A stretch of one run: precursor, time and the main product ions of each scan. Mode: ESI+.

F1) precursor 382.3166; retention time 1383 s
103.0209 [1000] 119.0817 [10] 175.0498 [450] 195.0687 [16] 212.1080 [15] 222.1730 [16] 238.9388 [12] 283.2639 [25] 309.3170 [15] 319.3111 [20] 323.3387 [17] 324.0869 [21] 334.3644 [12] 337.2225 [269] 338.1577 [26] 346.3341 [42] 347.3266 [17] 364.3006 [197] 365.3174 [56]

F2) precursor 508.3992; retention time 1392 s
167.0461 [10] 289.1942 [12] 305.1724 [23] 307.1945 [204] 367.3484 [240] 421.2913 [14] 445.3214 [1000] 446.0984 [13] 447.3708 [13] 448.3230 [44] 449.2867 [36] 450.4293 [15] 463.3584 [304] 490.3915 [76] 491.4632 [15]

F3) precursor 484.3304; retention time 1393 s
341.3783 [56] 342.3254 [45] 343.3115 [193] 381.2733 [10] 421.3267 [135] 423.3331 [21] 424.3919 [26] 428.2243 [20] 439.3601 [168] 464.4223 [23] 466.2817 [1000] 467.3381 [62]

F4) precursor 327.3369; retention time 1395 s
98.9843 [1000] 109.1010 [24] 153.0695 [29] 164.9196 [18] 174.9921 [215] 176.1204 [14] 178.9224 [16] 233.0364 [20] 251.0500 [24] 309.2191 [16]

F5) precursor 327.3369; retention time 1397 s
137.1215 [19] 139.0438 [19] 151.1262 [16] 155.1817 [16] 175.0132 [99] 184.2291 [14] 185.1167 [16] 191.1590 [13] 197.1252 [27] 210.1570 [19] 227.0643 [13] 235.0809 [20] 243.0651 [18] 249.2327 [14] 250.9415 [1000] 251.8615 [39] 253.0766 [36] 256.2714 [13] 266.3003 [21] 267.2215 [100] 268.2433 [14] 271.1307 [13] 273.2967 [15] 281.2251 [35] 282.2197 [48] 285.0504 [62] 309.1644 [154] 310.2265 [94]

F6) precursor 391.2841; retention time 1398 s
71.0955 [132] 89.1175 [14] 113.1142 [352] 133.0334 [17] 148.9356 [1000] 167.0154 [249] 177.1700 [20] 195.0704 [64] 226.9092 [11] 247.2261 [10] 251.0680 [29] 260.9569 [222] 261.8479 [11] 279.0804 [995] 280.0319 [14] 329.8950 [10] 335.2332 [13] 346.2331 [23] 355.2143 [14] 373.2716 [81]

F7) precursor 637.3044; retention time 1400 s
147.1167 [15] 184.0729 [73] 239.0467 [15] 295.1095 [13] 337.0233 [83] 393.0862 [164] 469.1171 [58] 525.1791 [428] 581.2421 [1000] 637.3049 [122]

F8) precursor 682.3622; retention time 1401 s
93.0688 [19] 104.1069 [35] 107.8556 [15] 111.0800 [21] 130.9778 [19] 131.8626 [16] 167.9798 [18] 183.8851 [17] 184.0731 [198] 185.0771 [39] 196.8081 [19] 237.8338 [18] 249.0831 [17] 262.9395 [24] 271.0467 [18] 322.0170 [34] 337.0237 [105] 393.0863 [196] 434.4760 [18] 469.1168 [70] 487.2771 [34] 525.1790 [496] 581.2420 [1000] 637.3041 [120] 655.5899 [18]

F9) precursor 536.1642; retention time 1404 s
104.1073 [14] 147.0654 [47] 149.0448 [566] 167.0552 [112] 184.0733 [24] 221.0842 [131] 223.0632 [102] 225.0431 [38] 239.0944 [54] 281.0510 [804] 283.0299 [14] 297.0830 [14] 299.0616 [1000] 326.9655 [72] 341.0180 [105] 344.9759 [205] 355.0695 [21] 359.0282 [156] 395.3150 [39] 415.0366 [474] 503.1086 [21]

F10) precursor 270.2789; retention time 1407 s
110.0984 [35] 123.0030 [87] 125.0712 [31] 126.0577 [31] 128.0842 [42] 142.1315 [50] 153.1776 [37] 158.1454 [208] 184.0803 [65] 194.1079 [34] 196.0351 [41] 197.1713 [35] 207.0856 [96] 209.0336 [38] 210.0849 [95] 214.0879 [43] 217.0742 [98] 219.1707 [57] 224.2478 [79] 226.0549 [65] 228.0664 [70] 234.2787 [164] 235.2315 [136] 238.8793 [63] 242.1943 [46] 252.1456 [1000] 253.1608 [885] 261.1971 [34]

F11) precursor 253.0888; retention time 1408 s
83.0443 [35] 95.1045 [23] 97.0562 [21] 121.1280 [22] 123.0385 [34] 125.0599 [23] 126.9588 [40] 135.1454 [29] 141.0536 [24] 155.1271 [44] 165.0593 [52] 169.0833 [68] 174.9136 [56] 177.0615 [70] 179.1264 [51] 181.0930 [23] 189.0861 [46] 193.0479 [188] 194.9437 [391] 195.9310 [28] 197.1814 [145] 207.2191 [133] 210.9574 [688] 217.1304 [203] 224.2534 [26] 225.1641 [72] 235.0844 [1000] 236.1597 [107]

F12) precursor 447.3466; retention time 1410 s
99.0865 [164] 141.0450 [558] 149.0160 [70] 163.1054 [23] 289.1037 [1000] 295.3191 [17] 298.3198 [17] 303.2065 [20] 307.1547 [300] 313.2915 [20] 317.2793 [19] 335.1377 [20] 342.2307 [18] 343.0363 [35] 362.0543 [23] 366.4094 [20] 373.2668 [22] 384.1727 [59] 387.1252 [92] 388.1808 [17] 389.1512 [31] 391.1742 [36] 401.2431 [24] 402.3011 [94] 411.2828 [23] 429.2504 [226] 430.9781 [736] 431.8716 [21]

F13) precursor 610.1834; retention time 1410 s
91.0573 [18] 100.1128 [15] 123.1477 [18] 147.0659 [48] 149.0448 [500] 167.0555 [104] 184.0731 [212] 185.0771 [37] 221.0842 [568] 225.0434 [79] 239.0947 [253] 245.7452 [14] 266.9991 [171] 268.9771 [52] 281.0511 [334] 283.2622 [54] 285.0096 [1000] 299.0618 [416] 326.9651 [60] 339.0369 [37] 341.0205 [23] 344.9763 [165] 355.0698 [925] 359.0360 [21] 371.7147 [15] 400.9842 [260] 415.0365 [74] 418.9945 [145]

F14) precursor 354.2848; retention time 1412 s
103.0585 [1000] 109.0280 [11] 119.0390 [11] 151.1536 [16] 175.0371 [714] 175.8450 [16] 192.2311 [13] 193.1667 [14] 266.9806 [292] 267.7950 [13] 285.1207 [30] 294.1650 [16] 296.2791 [12] 309.1166 [72] 310.3541 [15] 318.3526 [28] 319.3257 [23] 336.3335 [137] 337.2400 [351] 339.1025 [21]

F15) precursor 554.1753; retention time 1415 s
195.0480 [35] 283.2910 [65] 320.1479 [33] 327.2213 [64] 341.2980 [32] 350.1817 [34] 371.1266 [379] 373.2609 [46] 411.2971 [81] 431.4232 [46] 449.2562 [73] 454.3049 [42] 473.4257 [155] 478.3121 [63] 490.3743 [90] 491.3701 [443] 492.4239 [44] 493.3064 [94] 494.3399 [63] 496.2751 [141] 508.4785 [95] 509.4001 [716] 510.3696 [77] 518.3248 [43] 519.3860 [139] 535.6786 [208] 536.4303 [438] 537.4042 [1000]

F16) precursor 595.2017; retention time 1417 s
183.9091 [129] 297.1236 [139] 363.3848 [114] 367.3797 [85] 372.3221 [120] 373.0310 [100] 447.2498 [148] 454.5102 [248] 479.2598 [87] 480.4845 [86] 488.1006 [250] 489.2743 [152] 507.1801 [156] 519.3020 [162] 521.6817 [107] 531.5726 [318] 532.5056 [220] 535.1498 [383] 537.4189 [415] 548.4903 [96] 549.6099 [272] 550.4725 [172] 559.0402 [104] 559.6772 [127] 576.7778 [507] 577.4616 [1000] 578.4518 [259] 586.9638 [100]

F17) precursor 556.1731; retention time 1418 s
194.9827 [68] 201.0689 [82] 311.3569 [300] 313.2055 [76] 317.2473 [57] 371.2351 [165] 372.1787 [130] 373.2426 [224] 381.1588 [197] 417.2668 [63] 433.5070 [69] 451.4587 [73] 482.4021 [53] 483.2882 [217] 492.4933 [126] 493.4241 [555] 495.4395 [99] 498.3970 [135] 510.5006 [177] 511.4411 [372] 513.4988 [65] 520.6491 [62] 521.3890 [82] 537.5456 [155] 538.4369 [1000] 539.4727 [802] 547.2039 [107] 548.0567 [145]

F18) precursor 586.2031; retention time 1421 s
223.0717 [16] 224.0528 [19] 225.0515 [66] 226.1817 [14] 299.0869 [22] 317.1494 [10] 357.1203 [40] 358.1649 [26] 359.0903 [39] 371.1552 [88] 372.1132 [203] 373.0974 [979] 374.1100 [528] 375.0754 [1000] 375.7600 [51] 447.1627 [10] 449.1880 [30] 507.2147 [19] 522.4049 [49] 523.1378 [329] 541.1181 [51] 568.3108 [17] 569.2427 [11]

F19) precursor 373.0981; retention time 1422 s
119.0062 [13] 148.8139 [14] 149.0453 [30] 164.8260 [13] 195.0367 [19] 266.9997 [38] 267.9976 [20] 268.9959 [173] 270.9745 [32] 281.0505 [23] 283.0486 [47] 283.2633 [57] 284.2674 [16] 285.0098 [236] 286.0098 [166] 287.0067 [1000] 299.0648 [24] 301.0593 [63] 341.0400 [19] 357.0676 [787]

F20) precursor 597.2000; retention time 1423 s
339.3277 [453] 352.3661 [131] 357.2250 [122] 367.3507 [641] 375.0230 [135] 427.3575 [123] 449.1978 [119] 454.4275 [281] 455.4474 [143] 456.3828 [401] 464.4410 [128] 465.3944 [127] 467.2154 [120] 521.5123 [330] 533.4595 [213] 534.4207 [527] 537.1526 [267] 538.6375 [157] 539.4725 [536] 541.1843 [1000] 549.3400 [182] 551.5546 [245] 552.4647 [355] 561.4725 [172] 579.4191 [968] 580.2219 [250] 581.1391 [235] 588.5322 [177]

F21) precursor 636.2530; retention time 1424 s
183.9993 [346] 309.3351 [323] 353.2372 [191] 355.1511 [82] 355.9857 [52] 371.0784 [1000] 433.4084 [57] 445.2642 [55] 451.3771 [90] 495.4843 [121] 503.1180 [58] 519.2609 [154] 524.3956 [264] 537.1996 [63] 538.5530 [76] 549.3170 [55] 573.4798 [53] 575.4225 [114] 576.3442 [162] 578.2661 [229] 579.2977 [184] 580.3525 [110] 590.3284 [74] 591.4347 [690] 592.5874 [54] 617.5489 [220] 618.4185 [428] 619.5684 [95]

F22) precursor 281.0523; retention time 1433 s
59.0334 [19] 123.0864 [106] 125.1528 [19] 127.0879 [37] 150.0393 [36] 151.1263 [38] 153.1629 [25] 161.1073 [21] 165.1993 [89] 167.1582 [67] 183.2195 [28] 189.1159 [20] 191.2226 [21] 193.1635 [37] 195.2172 [33] 205.1710 [30] 206.1119 [27] 207.1864 [115] 217.1558 [26] 221.1639 [202] 223.0126 [75] 225.1431 [19] 236.2624 [20] 237.0883 [24] 239.2454 [48] 245.2452 [234] 246.1712 [47] 263.2070 [1000]

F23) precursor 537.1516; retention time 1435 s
184.0504 [47] 281.0301 [80] 282.0485 [71] 283.0280 [127] 391.3926 [25] 433.2977 [14] 436.4387 [12] 457.3693 [10] 462.4765 [12] 474.7794 [13] 475.4351 [32] 477.8695 [10] 478.7492 [11] 480.1758 [12] 493.4273 [140] 502.2899 [13] 505.0680 [411] 505.9890 [21] 519.5568 [48] 520.5281 [360] 521.1901 [1000] 521.9304 [35]

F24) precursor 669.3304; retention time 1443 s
147.1170 [43] 170.1173 [25] 175.0156 [46] 181.0260 [625] 189.0311 [130] 189.1631 [14] 227.0469 [115] 231.0768 [14] 239.0468 [29] 241.0620 [55] 245.0937 [132] 257.0570 [46] 283.1094 [191] 295.1089 [17] 297.1247 [29] 313.1201 [600] 327.1344 [19] 339.1725 [13] 353.1878 [29] 369.1830 [1000] 383.1971 [33] 501.1450 [59] 557.2062 [377] 613.2691 [229] 669.3221 [31]

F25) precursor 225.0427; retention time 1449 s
99.0872 [13] 109.0766 [11] 123.1641 [17] 125.0733 [13] 141.0505 [14] 151.0434 [48] 153.0569 [12] 163.1250 [11] 165.1577 [39] 167.1282 [20] 168.1036 [12] 168.9890 [32] 179.1456 [122] 181.0149 [24] 182.9832 [171] 183.9987 [17] 189.1225 [92] 189.9691 [10] 197.1556 [29] 207.1010 [606] 208.0426 [11] 208.9689 [1000] 210.9211 [17] 213.9550 [13]

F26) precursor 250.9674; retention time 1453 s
97.1304 [41] 117.1115 [170] 121.1236 [51] 133.0853 [29] 137.0601 [43] 139.0866 [28] 147.0382 [42] 149.0484 [38] 155.1429 [32] 157.1299 [36] 163.1217 [57] 167.1004 [53] 171.1004 [46] 175.0331 [172] 181.0693 [46] 187.1449 [109] 192.9876 [80] 194.0138 [31] 195.1023 [46] 205.1598 [241] 207.1491 [52] 208.0095 [30] 209.0890 [111] 215.1848 [177] 221.1781 [31] 223.0732 [61] 233.1451 [1000] 234.0257 [36]

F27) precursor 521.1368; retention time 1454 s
183.9344 [22] 195.0490 [34] 281.0172 [207] 282.0331 [96] 283.0459 [256] 297.1258 [23] 339.1555 [39] 365.1225 [19] 405.2313 [22] 417.1222 [27] 419.1453 [21] 420.2667 [25] 427.4034 [18] 439.0990 [23] 445.5356 [20] 457.4904 [24] 459.4898 [33] 460.6816 [25] 461.3574 [38] 462.4000 [27] 463.3504 [60] 475.3730 [106] 476.3072 [103] 485.3787 [18] 502.4720 [181] 503.4146 [275] 505.0592 [1000] 512.9611 [22]

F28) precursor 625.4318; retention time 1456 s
181.0862 [96] 194.9886 [135] 219.2059 [350] 248.8549 [98] 255.0824 [89] 295.1247 [127] 296.0617 [89] 339.2608 [316] 369.0786 [99] 370.2136 [119] 431.4251 [120] 432.4008 [88] 437.2010 [297] 440.3770 [282] 446.1744 [83] 483.3510 [90] 484.4044 [99] 511.3859 [96] 527.1911 [174] 549.4214 [94] 562.5339 [408] 565.2754 [335] 566.6963 [291] 567.4080 [268] 580.4272 [310] 606.6352 [192] 607.3798 [1000] 608.1924 [321]

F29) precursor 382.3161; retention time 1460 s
100.1132 [15] 103.0235 [1000] 123.0464 [17] 169.0772 [13] 175.0079 [485] 195.1359 [12] 234.2976 [12] 269.2770 [20] 291.3199 [19] 295.2089 [18] 301.1932 [25] 319.2625 [26] 322.1239 [22] 323.2737 [14] 324.2962 [25] 325.3753 [18] 326.1818 [13] 337.2269 [228] 338.0618 [30] 339.0848 [14] 340.1805 [18] 346.4154 [45] 347.3837 [52] 350.3604 [12] 352.4315 [17] 364.2182 [344] 365.1577 [132] 365.8429 [19]

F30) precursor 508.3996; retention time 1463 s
141.0861 [12] 166.9708 [14] 289.1662 [25] 305.1469 [17] 307.1109 [359] 367.3501 [22] 421.3433 [24] 443.8381 [16] 445.2659 [1000] 446.1797 [11] 448.2739 [12] 462.7178 [35] 463.3374 [315] 490.3214 [75] 491.4272 [17]

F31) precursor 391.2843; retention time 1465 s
71.0965 [112] 113.0522 [357] 148.9459 [981] 166.9763 [182] 251.0769 [24] 260.9907 [246] 275.1405 [10] 277.2852 [12] 278.0991 [14] 279.0812 [1000] 293.2931 [16] 328.2962 [37] 331.2935 [32] 333.3754 [27] 346.2870 [37] 349.1989 [11] 373.3163 [148] 374.2493 [13]

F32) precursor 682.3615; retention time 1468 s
161.8920 [19] 182.9412 [22] 184.0734 [74] 216.9910 [19] 230.0656 [16] 279.8531 [19] 310.2821 [19] 323.9143 [22] 350.1424 [17] 353.1884 [134] 375.7898 [17] 393.0872 [49] 471.1896 [20] 478.8344 [17] 525.1750 [211] 581.2380 [1000] 581.3220 [77] 585.5016 [18] 621.6022 [17] 637.2937 [340] 678.6512 [19]

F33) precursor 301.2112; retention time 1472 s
113.0881 [34] 147.0455 [41] 148.8155 [30] 161.1186 [29] 165.0407 [29] 172.9804 [61] 191.1270 [28] 192.1064 [34] 202.0331 [25] 212.1187 [47] 213.1040 [40] 217.1665 [36] 227.8506 [36] 240.2072 [1000] 241.1069 [211] 243.0669 [78] 244.0787 [61] 245.2135 [25] 254.0405 [45] 256.2251 [256] 260.0530 [35] 265.3187 [45] 269.0687 [44] 271.1298 [29] 283.2106 [462] 284.1932 [277] 285.1789 [48] 299.0497 [25]

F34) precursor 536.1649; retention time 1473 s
100.1121 [19] 147.0655 [51] 149.0448 [592] 167.0554 [114] 221.0842 [129] 223.0634 [96] 225.0431 [34] 239.0948 [56] 281.0511 [827] 283.0312 [16] 297.0823 [12] 299.0617 [1000] 326.9654 [57] 341.0178 [97] 344.9763 [234] 355.0690 [28] 359.0286 [153] 415.0366 [482] 503.1081 [24]

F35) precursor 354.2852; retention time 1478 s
103.0538 [1000] 175.0258 [636] 266.9881 [121] 285.0438 [12] 295.2136 [45] 296.1814 [17] 309.2348 [93] 313.1812 [43] 336.2970 [127] 337.2437 [313] 339.0359 [12]

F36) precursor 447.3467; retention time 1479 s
85.1210 [213] 99.0929 [222] 122.9403 [22] 139.0764 [20] 141.1078 [858] 149.0066 [85] 289.1837 [1000] 294.3105 [21] 307.1672 [408] 321.3156 [19] 341.1595 [28] 343.0745 [45] 349.3378 [25] 353.2543 [38] 354.8791 [32] 370.9153 [29] 383.3637 [69] 384.3231 [49] 387.2808 [77] 388.6510 [38] 389.3058 [59] 391.2986 [37] 402.2062 [132] 411.3014 [27] 429.3073 [258] 430.1674 [97] 431.1279 [764] 432.0776 [41]

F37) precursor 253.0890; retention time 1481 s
95.0579 [19] 107.1035 [21] 109.1209 [24] 111.1229 [24] 121.0624 [28] 123.0154 [45] 135.1382 [28] 137.0609 [69] 150.9677 [38] 153.1683 [32] 155.0563 [54] 165.1354 [18] 169.0558 [236] 177.1326 [43] 179.1835 [27] 185.1859 [25] 193.0203 [222] 194.1163 [39] 195.0504 [566] 195.9532 [45] 197.1234 [26] 207.2422 [222] 209.1661 [28] 211.0041 [1000] 217.2399 [158] 225.2341 [48] 235.1876 [865] 236.1767 [52]

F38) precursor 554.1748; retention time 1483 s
264.0802 [54] 265.1341 [60] 283.2139 [71] 327.2224 [95] 413.4019 [56] 426.3807 [45] 433.4777 [68] 437.3038 [55] 445.3816 [69] 449.4843 [88] 451.4552 [59] 455.4140 [51] 463.4809 [56] 467.0494 [105] 473.5158 [52] 491.5224 [635] 494.4062 [90] 495.8902 [107] 507.2900 [47] 508.4988 [255] 509.4458 [1000] 510.5202 [316] 511.4977 [51] 519.5751 [104] 526.1050 [48] 535.5918 [116] 536.4320 [565] 537.4640 [365]

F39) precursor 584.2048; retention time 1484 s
206.9890 [15] 223.0888 [35] 223.9859 [15] 225.0990 [23] 227.2562 [13] 229.2122 [30] 283.1528 [13] 297.1422 [14] 299.1430 [13] 311.3751 [64] 355.2101 [18] 357.0894 [44] 371.1097 [385] 372.1413 [286] 373.1075 [1000] 374.2039 [10] 433.4439 [16] 447.1483 [13] 449.0767 [24] 503.4764 [34] 520.4464 [24] 521.2535 [246] 526.4934 [24] 538.4082 [58] 539.3387 [95] 566.3433 [64] 567.4187 [48] 575.8671 [11]

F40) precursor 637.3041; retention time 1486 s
100.1122 [28] 147.1163 [10] 184.0732 [44] 239.0464 [14] 295.1106 [13] 337.0238 [73] 393.0861 [178] 469.1182 [46] 525.1793 [410] 581.2422 [1000] 637.3027 [111]

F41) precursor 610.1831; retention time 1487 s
99.1208 [14] 109.1009 [16] 132.8670 [13] 147.0656 [27] 149.0447 [426] 167.0552 [82] 184.0735 [61] 189.0785 [18] 221.0841 [581] 225.0428 [72] 239.0945 [248] 266.9989 [164] 268.9787 [48] 281.0512 [337] 285.0095 [1000] 299.0616 [451] 326.9639 [47] 339.0387 [27] 344.9757 [124] 355.0695 [988] 359.0312 [25] 392.0674 [14] 400.9843 [238] 415.0343 [76] 418.9947 [115] 450.3486 [16] 509.5593 [15] 557.0438 [14]

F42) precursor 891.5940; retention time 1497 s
554.3950 [105] 606.3011 [104] 607.1664 [92] 610.3538 [82] 698.5646 [103] 706.6310 [797] 759.5717 [123] 775.0746 [157] 777.6381 [84] 785.3673 [82] 790.5513 [178] 800.4900 [103] 804.6521 [454] 805.6775 [92] 814.9404 [117] 815.6743 [555] 817.6857 [82] 819.8589 [76] 828.5107 [162] 831.6130 [164] 832.7438 [95] 833.5374 [125] 846.5217 [98] 847.4969 [76] 855.5947 [273] 859.6206 [170] 873.5558 [1000] 874.5415 [223]

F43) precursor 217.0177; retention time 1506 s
89.0573 [24] 103.0399 [19] 114.1113 [12] 115.0517 [112] 119.0792 [25] 123.0036 [42] 129.0401 [87] 141.0699 [33] 147.1858 [102] 151.1570 [29] 155.0565 [589] 156.9647 [1000] 157.8481 [37] 159.1195 [62] 161.1022 [214] 171.0911 [35] 173.0515 [816] 175.0229 [92] 176.0089 [548] 183.1767 [78] 184.9619 [14] 189.1837 [49] 190.8930 [78] 198.1917 [74] 199.1045 [836]

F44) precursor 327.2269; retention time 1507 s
98.9699 [13] 112.9956 [13] 133.0904 [13] 137.0785 [20] 165.1664 [21] 171.0590 [11] 174.9884 [81] 184.1420 [13] 197.1352 [21] 211.1410 [20] 239.1347 [10] 249.1838 [17] 250.9294 [1000] 252.0989 [37] 253.2091 [46] 255.1768 [15] 267.1696 [52] 268.3033 [12] 269.0362 [15] 270.2709 [12] 285.2275 [41] 291.2334 [22] 295.1977 [30] 299.1567 [17] 309.1840 [268] 310.1332 [79]

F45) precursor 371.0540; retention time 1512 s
106.1070 [14] 111.0558 [16] 128.9904 [80] 147.0417 [49] 161.0190 [18] 195.0594 [207] 203.0872 [19] 237.1271 [13] 241.1041 [79] 253.0056 [12] 259.1218 [253] 283.1722 [11] 286.9989 [16] 294.9189 [96] 309.3031 [11] 311.0810 [80] 313.0756 [27] 325.3071 [21] 326.2417 [32] 328.9366 [840] 329.7720 [29] 352.9505 [255] 354.2787 [29] 355.0722 [1000] 356.0107 [12]

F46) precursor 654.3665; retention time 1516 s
283.2960 [28] 288.1795 [28] 311.1961 [30] 339.2067 [47] 342.2643 [29] 381.1757 [27] 421.3224 [34] 437.3379 [31] 469.3451 [89] 522.3862 [27] 531.5536 [30] 549.4655 [49] 551.4958 [32] 555.3973 [36] 569.0389 [31] 572.6147 [38] 573.5464 [123] 578.2736 [49] 591.5161 [241] 594.2603 [109] 596.3567 [40] 608.9270 [64] 609.5746 [196] 618.4650 [38] 622.3138 [26] 636.4066 [277] 637.3215 [1000] 638.5980 [45]

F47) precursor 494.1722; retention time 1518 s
122.9696 [36] 169.0622 [49] 251.2417 [48] 287.2537 [28] 293.2092 [63] 293.9419 [27] 307.2342 [97] 344.1448 [34] 364.2619 [29] 379.2210 [28] 394.4497 [27] 397.2346 [29] 406.3550 [43] 408.7385 [29] 409.3775 [35] 431.3242 [457] 433.2355 [36] 434.3745 [81] 436.4994 [69] 439.2294 [29] 445.1649 [103] 448.3338 [99] 449.3749 [1000] 459.5341 [27] 475.7107 [166] 476.4356 [443] 477.3742 [142] 478.2772 [42]

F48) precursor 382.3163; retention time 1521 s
99.0632 [12] 103.0188 [1000] 145.0992 [10] 175.0207 [595] 175.7850 [13] 220.1512 [21] 222.2118 [15] 269.2062 [17] 270.1218 [26] 278.2651 [20] 319.2405 [34] 321.2782 [31] 322.1787 [124] 326.3174 [16] 335.3277 [19] 336.1644 [24] 337.1728 [256] 338.1631 [22] 340.1884 [16] 341.1407 [161] 347.2609 [21] 364.3196 [233] 365.2934 [91]

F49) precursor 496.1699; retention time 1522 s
104.0691 [29] 123.1328 [14] 144.9511 [12] 184.0979 [200] 237.1569 [16] 255.0931 [18] 269.1648 [14] 355.3478 [44] 363.4077 [13] 364.2644 [12] 411.3363 [15] 415.3745 [83] 420.4316 [15] 425.2115 [59] 433.3493 [149] 435.2762 [19] 436.3156 [53] 438.5242 [15] 447.1427 [28] 450.0668 [34] 451.3647 [277] 452.1286 [56] 460.2361 [30] 461.4030 [14] 477.2484 [30] 478.3335 [1000] 479.3465 [115] 480.2268 [16]

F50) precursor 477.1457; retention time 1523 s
135.0551 [57] 137.1011 [103] 141.9859 [52] 197.0253 [79] 253.1858 [47] 275.2759 [58] 291.3094 [89] 301.2676 [68] 327.2859 [54] 331.2552 [51] 341.3169 [92] 370.1882 [50] 373.2054 [49] 379.0817 [69] 395.3163 [77] 398.3581 [83] 414.3145 [179] 417.3678 [205] 419.3128 [288] 431.2570 [65] 432.3066 [226] 433.3186 [105] 435.4202 [68] 444.2038 [46] 449.4325 [58] 459.3172 [1000] 460.4016 [852] 461.2567 [62]

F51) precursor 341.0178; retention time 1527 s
111.1472 [45] 137.0543 [81] 165.2043 [55] 170.0660 [45] 172.9522 [109] 187.0638 [172] 200.9811 [120] 211.1378 [44] 215.0653 [43] 229.0893 [45] 241.1064 [79] 243.1322 [82] 253.0414 [71] 267.2843 [82] 281.2411 [311] 283.0778 [65] 284.2212 [64] 285.1308 [136] 295.2996 [127] 296.2413 [122] 299.2571 [224] 305.1272 [58] 309.3441 [46] 322.2791 [144] 323.2224 [419] 324.9300 [1000] 326.0986 [286] 339.2647 [44]

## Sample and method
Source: Mus musculus
Instrument: LTQ Orbitrap Velos Pro
Study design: Lipidomics of mouse lung after infection with wild-type or mutant H7N9 influenza virus, compared with mock inoculation. Lungs were collected at 1, 2, 4 and 7 days after infection with about 5 biological replicates per group.
Time: 1 days
Method: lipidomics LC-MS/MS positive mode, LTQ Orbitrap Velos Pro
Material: lung
Dataset: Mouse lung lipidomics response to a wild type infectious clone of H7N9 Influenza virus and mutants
